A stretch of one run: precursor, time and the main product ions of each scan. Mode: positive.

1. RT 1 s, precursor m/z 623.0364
mz,intensity
331.954,7
351.961,5
393.971,14
413.978,9
415.974,10
455.988,12
457.985,4
475.994,14
477.989,30
478.991,4
540.006,78
541.010,8
558.016,28
623.032,100

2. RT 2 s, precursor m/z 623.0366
mz,intensity
269.936,3
289.945,4
331.957,6
351.961,4
393.971,12
413.978,7
415.975,9
455.989,15
457.985,6
475.995,16
477.990,29
540.007,76
541.010,8
558.018,22
623.032,100

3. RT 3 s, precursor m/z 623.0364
mz,intensity
289.946,5
331.956,6
351.962,4
353.955,4
393.972,14
413.978,10
415.975,12
455.987,12
457.988,4
475.994,16
477.991,32
540.007,82
541.007,10
558.017,26
559.025,4
623.032,100

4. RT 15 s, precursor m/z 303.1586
mz,intensity
84.081,6
109.073,6
110.071,12
122.084,33
123.093,41
124.069,6
130.090,5
137.073,8
195.115,7
213.125,100
214.127,6
237.125,7
256.131,10
303.159,15

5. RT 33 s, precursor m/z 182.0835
mz,intensity
56.942,3
65.040,10
66.043,2
67.054,2
77.039,21
78.043,2
91.055,100
92.059,9
94.042,4
95.049,28
103.054,4
105.045,13
107.050,23
108.051,4
109.065,3
117.058,2
118.065,4
119.050,20
120.055,2
123.045,8
136.075,9

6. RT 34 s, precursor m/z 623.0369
mz,intensity
125.991,3
289.942,3
331.953,6
351.962,5
393.972,15
413.977,7
415.973,10
455.989,15
457.983,5
475.995,16
477.989,27
540.006,80
541.009,8
558.017,27
623.032,100

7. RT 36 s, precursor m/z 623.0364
mz,intensity
331.953,7
351.962,7
393.971,14
413.976,10
415.974,10
455.989,13
457.984,4
475.994,15
477.990,28
478.991,4
540.007,80
541.011,8
558.018,25
623.032,100

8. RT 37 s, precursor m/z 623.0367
mz,intensity
289.944,5
331.955,7
351.960,6
353.955,5
393.970,14
395.968,4
413.977,11
415.972,11
455.988,14
457.985,4
475.994,14
477.990,31
478.989,5
540.006,86
541.009,10
558.018,28
559.022,4
623.032,100

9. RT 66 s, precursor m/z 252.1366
mz,intensity
118.922,6
119.037,13
137.046,100
138.054,12
208.979,5

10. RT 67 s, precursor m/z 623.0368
mz,intensity
269.938,4
331.953,8
351.962,4
353.957,4
393.971,16
413.976,7
415.971,12
455.988,16
457.986,4
475.996,15
477.990,28
478.987,4
540.006,81
541.010,10
558.017,28
623.032,100

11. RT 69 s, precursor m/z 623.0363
mz,intensity
331.954,6
351.961,5
393.972,11
413.978,7
415.972,7
455.989,13
457.985,6
475.993,17
477.990,27
540.006,83
541.007,10
558.016,29
623.033,100

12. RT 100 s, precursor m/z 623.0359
mz,intensity
289.945,4
331.954,8
351.960,6
393.971,17
413.978,11
415.973,8
455.988,14
475.993,16
477.990,31
540.007,78
541.008,8
558.019,29
623.032,100

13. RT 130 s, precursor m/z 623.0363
mz,intensity
331.954,6
351.961,5
393.973,10
413.978,9
415.973,10
455.990,12
457.988,4
475.995,14
477.992,29
478.992,4
540.007,76
541.010,8
558.018,24
623.033,100

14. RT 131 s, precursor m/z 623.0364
mz,intensity
331.955,7
351.960,5
393.972,16
413.977,7
415.973,9
455.987,10
457.982,5
475.995,12
477.990,24
478.985,4
540.005,73
541.010,8
558.017,27
623.030,100

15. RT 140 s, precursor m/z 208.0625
mz,intensity
84.961,8
134.063,11
144.045,41
145.048,6
158.971,6
162.056,100
163.042,5
163.059,7

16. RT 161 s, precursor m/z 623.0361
mz,intensity
289.943,6
331.956,6
351.963,7
353.959,5
373.963,4
393.974,17
395.969,3
413.979,9
415.974,11
455.988,14
457.986,4
475.995,15
477.990,29
478.986,5
540.007,79
541.012,10
558.016,26
623.033,100

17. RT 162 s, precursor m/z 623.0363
mz,intensity
331.954,6
351.963,5
393.972,18
395.968,4
413.980,8
415.972,12
455.986,15
457.982,4
475.994,16
477.991,32
478.985,4
540.007,86
541.009,9
558.017,23
623.031,100

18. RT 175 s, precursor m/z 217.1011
mz,intensity
77.039,5
79.057,7
91.055,10
92.900,7
103.055,8
115.054,8
117.060,6
118.071,6
120.083,10
128.052,11
130.065,6
143.074,28
143.971,5
144.081,100
145.062,5
154.069,7
155.066,7
169.079,6

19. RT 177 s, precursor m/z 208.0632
mz,intensity
63.025,1
65.039,3
77.039,3
79.055,2
89.039,27
90.039,3
91.055,5
92.050,15
95.049,1
104.050,1
105.044,1
106.067,4
107.049,10
116.050,100
117.034,2
117.055,9
119.057,1
126.033,1
133.053,6
134.061,37
135.064,4
136.069,2
144.045,83
145.048,7
148.040,16
149.041,1
154.041,2
162.055,81
163.059,4
190.051,1

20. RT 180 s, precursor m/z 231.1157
mz,intensity
70.067,2
74.021,2
91.055,5
103.055,4
115.054,8
116.060,3
117.059,7
118.065,11
128.052,2
129.070,4
130.066,34
131.071,3
131.085,3
132.083,2
140.051,1
141.072,3
142.067,5
143.074,100
144.080,13
145.086,2
146.060,3
153.055,1
154.066,17
155.067,5
156.082,22
157.089,8
158.097,71
159.100,6
166.064,1
167.075,14
168.082,31
169.082,7
170.093,3
188.071,1
196.076,1
214.085,3

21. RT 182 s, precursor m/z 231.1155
mz,intensity
74.023,2
91.055,4
93.058,3
103.054,2
105.046,1
115.054,6
116.061,4
117.057,10
118.065,14
119.071,1
120.080,1
128.060,3
129.072,6
130.066,30
131.069,1
131.086,2
132.081,2
141.072,3
142.066,6
143.074,100
144.079,22
145.086,2
146.060,7
154.065,15
155.069,3
156.081,22
157.088,13
158.097,58
159.102,7
167.073,12
168.081,31
169.085,5
172.079,2

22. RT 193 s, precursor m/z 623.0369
mz,intensity
331.954,6
351.960,6
393.972,17
413.977,11
415.973,12
455.989,13
457.983,4
475.992,17
477.989,35
478.987,6
540.006,90
541.010,13
558.016,24
559.020,4
623.031,100

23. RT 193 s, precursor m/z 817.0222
mz,intensity
193.085,1
221.017,6
238.983,2
240.983,3
416.994,2
417.114,2
418.505,1
419.004,100
420.007,13
420.934,2
421.001,95
422.006,11
422.997,18
424.002,3
424.996,2
633.647,1

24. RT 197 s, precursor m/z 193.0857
mz,intensity
77.039,4
91.056,11
93.075,5
104.049,8
105.045,7
107.049,31
118.063,4
128.050,100
129.051,16
132.044,11
135.045,9
146.061,17

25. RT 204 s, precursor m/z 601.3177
mz,intensity
72.083,5
84.081,4
112.088,8
211.078,4
217.118,4
228.137,5
229.159,4
275.133,4
279.126,4
288.112,5
330.195,4
336.162,4
487.154,5
555.292,15
556.309,6
599.324,100
601.321,29

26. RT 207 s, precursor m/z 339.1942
mz,intensity
86.096,5
108.081,8
116.073,4
120.080,8
126.091,9
136.077,20
137.064,9
137.082,8
151.077,9
163.089,11
164.073,12
173.092,4
176.081,5
181.099,12
182.082,8
196.097,100
197.081,19
198.059,6

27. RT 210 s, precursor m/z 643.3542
mz,intensity
137.053,7
182.083,6
203.103,8
316.160,5
498.070,5
602.027,5
640.296,5
643.349,100

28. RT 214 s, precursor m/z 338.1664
mz,intensity
84.046,67
124.076,51
129.100,42
161.109,37
168.104,39
178.108,55
180.107,48
189.092,35
292.233,36
313.203,39
321.149,36
338.163,100

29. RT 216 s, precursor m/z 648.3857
mz,intensity
69.035,20
89.059,100
125.060,48
133.088,55
141.102,24
156.079,24
177.112,28
261.142,22
285.160,32
323.161,24
325.137,21
363.154,32
603.564,19
631.344,23

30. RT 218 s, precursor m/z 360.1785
mz,intensity
70.066,17
146.030,29
164.071,17
201.124,19
347.169,15
349.183,27
357.668,25
360.177,100

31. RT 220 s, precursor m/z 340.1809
mz,intensity
84.080,38
99.044,46
129.105,41
155.071,48
156.083,44
165.073,45
215.107,46
246.083,42
284.090,38
296.107,47
303.173,44
315.156,56
338.173,54
340.180,100

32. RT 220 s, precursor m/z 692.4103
mz,intensity
89.059,80
110.076,37
133.086,86
177.113,100
254.130,25
263.148,31
283.175,34
304.154,27
448.167,34
452.209,27
492.088,31
517.306,25
520.186,27
676.383,25

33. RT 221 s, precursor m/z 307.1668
mz,intensity
86.097,5
121.089,5
126.093,5
136.076,100
137.079,8
138.092,59
139.094,5
143.088,4
152.071,7
164.071,26
165.077,5
180.102,13
191.030,4
201.060,4
207.057,4

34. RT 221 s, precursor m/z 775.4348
mz,intensity
242.141,5
331.142,6
373.115,5
552.139,5
667.227,4
770.769,4
772.236,4
772.398,5
775.430,100

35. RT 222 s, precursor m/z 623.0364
mz,intensity
289.946,4
331.954,6
351.959,5
353.956,4
393.971,14
413.978,9
415.975,10
455.988,15
457.985,6
475.995,14
477.991,27
478.992,4
540.007,82
541.008,10
558.017,25
623.032,100

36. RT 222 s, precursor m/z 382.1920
mz,intensity
68.049,6
83.049,7
120.081,11
137.058,6
188.072,7
193.132,6
205.078,9
234.160,6
288.109,6
308.059,6
349.184,9
357.665,7
365.138,6
380.172,10
382.186,100

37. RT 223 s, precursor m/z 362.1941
mz,intensity
83.050,9
84.079,9
86.095,8
99.044,8
110.069,8
122.063,9
126.059,11
129.103,8
130.085,8
133.087,9
174.133,9
180.107,11
181.052,9
208.084,10
304.143,10
359.683,13
362.195,100

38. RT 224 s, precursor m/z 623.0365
mz,intensity
289.946,5
331.954,6
351.959,5
393.970,13
413.977,8
415.973,8
455.988,14
457.980,4
475.993,16
477.990,31
478.981,4
540.007,80
541.013,11
558.016,27
623.032,100

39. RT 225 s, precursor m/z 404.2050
mz,intensity
86.097,2
89.058,2
120.081,2
129.105,3
133.087,6
136.080,3
137.060,2
140.039,2
173.126,2
180.108,3
254.098,2
287.150,2
301.159,2
319.104,2
327.136,2
331.174,2
347.173,2
349.184,2
352.074,2
363.128,3
369.136,4
381.137,2
391.191,2
393.126,2
401.196,7
401.693,2
402.191,2
402.234,4
404.203,100

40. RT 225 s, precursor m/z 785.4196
mz,intensity
89.062,2
111.043,1
178.116,1
180.101,1
187.101,1
217.107,1
303.163,1
347.122,2
782.274,1
785.416,100

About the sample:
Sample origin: Homo sapiens
Instrument: maXis
Material: feces
Clinical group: Crohn's disease
Project: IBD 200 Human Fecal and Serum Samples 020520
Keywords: human, fecal, IBD
